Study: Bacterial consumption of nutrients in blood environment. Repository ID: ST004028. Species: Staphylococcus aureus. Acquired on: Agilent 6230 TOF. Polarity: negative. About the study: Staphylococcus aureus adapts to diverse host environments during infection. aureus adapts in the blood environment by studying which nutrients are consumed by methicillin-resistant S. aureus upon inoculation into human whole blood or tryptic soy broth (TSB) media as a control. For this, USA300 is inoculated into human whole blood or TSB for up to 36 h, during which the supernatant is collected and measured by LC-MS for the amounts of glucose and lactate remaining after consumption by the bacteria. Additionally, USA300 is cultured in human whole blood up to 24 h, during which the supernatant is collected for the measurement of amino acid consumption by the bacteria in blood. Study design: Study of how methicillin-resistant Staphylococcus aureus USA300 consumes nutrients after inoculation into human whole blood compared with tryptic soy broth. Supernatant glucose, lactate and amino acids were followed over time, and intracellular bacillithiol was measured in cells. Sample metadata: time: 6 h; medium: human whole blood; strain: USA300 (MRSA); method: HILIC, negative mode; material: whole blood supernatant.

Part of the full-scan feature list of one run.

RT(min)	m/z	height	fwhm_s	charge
18.75	490.870	7.2e3	56	-
18.77	111.866	1.2e4	10	-
18.77	1035.803	8.0e3	16	-
18.77	400.898	7.0e3	49	-
18.80	209.958	1.7e4	5	-
18.80	128.972	1.5e4	38	-
18.80	273.950	1.3e4	12	-
18.80	294.923	7.1e3	8	-
18.80	195.935	6.0e3	19	-
18.83	240.932	1.0e4	67	-
18.83	464.848	7.0e3	26	-
18.83	424.889	6.4e3	60	-
18.85	205.960	7.7e3	125	-
18.85	446.882	7.1e3	16	-
18.85	351.929	6.8e3	139	-
18.90	175.964	7.5e3	9	-
18.90	294.946	6.9e3	7	-
18.92	440.877	8.8e3	5	-
18.95	211.957	7.4e3	13	-
18.97	322.921	7.7e3	84	-
18.97	532.831	6.9e3	55	-
18.98	470.870	6.7e3	12	-
19.00	318.930	6.0e3	20	-
19.02	346.910	9.5e3	5	-
19.02	276.922	7.2e3	10	-
19.02	444.886	6.9e3	11	-
19.03	209.959	1.8e4	14	-
19.07	206.958	7.0e3	55	-
19.08	294.896	7.5e3	11	-
19.08	422.856	6.3e3	17	-
19.12	354.920	8.4e3	23	-
19.12	175.967	6.6e3	15	-
19.13	490.870	6.5e3	30	-
19.13	89.024	6.3e3	66	-
19.13	476.856	6.2e3	24	-
19.15	1021.623	1.2e4	6	-
19.15	452.863	6.8e3	6	-
19.15	360.886	6.3e3	20	-
19.17	362.880	1.4e4	28	-
19.17	111.862	1.2e4	7	-
19.17	362.933	8.8e3	22	-
19.17	283.003	7.2e3	79	-
19.17	284.943	6.4e3	6	-
19.18	116.927	6.2e3	15	-
19.22	444.890	7.9e3	13	-
19.23	196.951	1.0e4	12	-
19.23	281.005	9.9e3	31	-
19.23	190.931	7.4e3	23	-
19.25	522.831	8.9e3	59	-
19.25	352.914	7.6e3	39	-
19.25	486.866	7.2e3	38	-
19.27	446.879	6.8e3	16	-
19.28	236.950	6.2e3	11	-
19.28	400.894	6.1e3	9	-
19.28	216.021	6.1e3	96	-
19.30	436.877	7.5e3	76	-
19.32	438.880	1.1e4	253	-
19.33	470.866	6.1e3	51	-
19.35	566.848	7.4e3	14	-
19.35	116.947	6.6e3	14	-
19.35	432.872	6.5e3	11	-
19.37	206.960	6.4e3	6	-
19.38	209.959	1.8e4	14	-
19.38	396.908	6.1e3	64	-
19.40	196.953	1.1e4	11	-
19.40	175.965	8.3e3	34	-
19.42	346.912	9.6e3	8	-
19.42	91.536	7.6e3	9	-
19.42	395.916	6.7e3	50	-
19.45	128.970	1.2e4	4	-
19.45	1038.004	7.8e3	12	-
19.45	206.958	7.7e3	93	-
19.45	354.924	7.7e3	12	-
19.45	454.854	6.3e3	7	-
19.47	290.934	1.1e4	33	-
19.47	234.916	8.8e3	407	-
19.47	284.947	7.6e3	19	-
19.47	283.005	6.6e3	13	-
19.47	252.937	6.3e3	18	-
19.48	294.947	8.0e3	28	-
19.50	318.932	6.7e3	10	-
19.52	362.929	8.8e3	15	-
19.52	482.858	6.3e3	39	-
19.53	472.887	1.1e4	9	-
19.53	460.867	8.3e3	124	-
19.53	444.886	7.7e3	18	-
19.53	530.825	6.9e3	63	-
19.55	1022.579	8.3e3	6	-
19.55	522.834	8.3e3	58	-
19.55	326.905	6.0e3	68	-
19.57	524.827	6.6e3	25	-
19.58	143.984	6.1e3	72	-
19.58	462.855	6.0e3	26	-
19.60	157.007	9.2e3	52	-
19.60	258.920	8.7e3	89	-
19.60	358.988	8.1e3	121	-
19.60	452.859	7.0e3	45	-
19.63	111.859	1.2e4	9	-
19.63	466.873	7.8e3	137	-
19.63	582.837	6.5e3	70	-
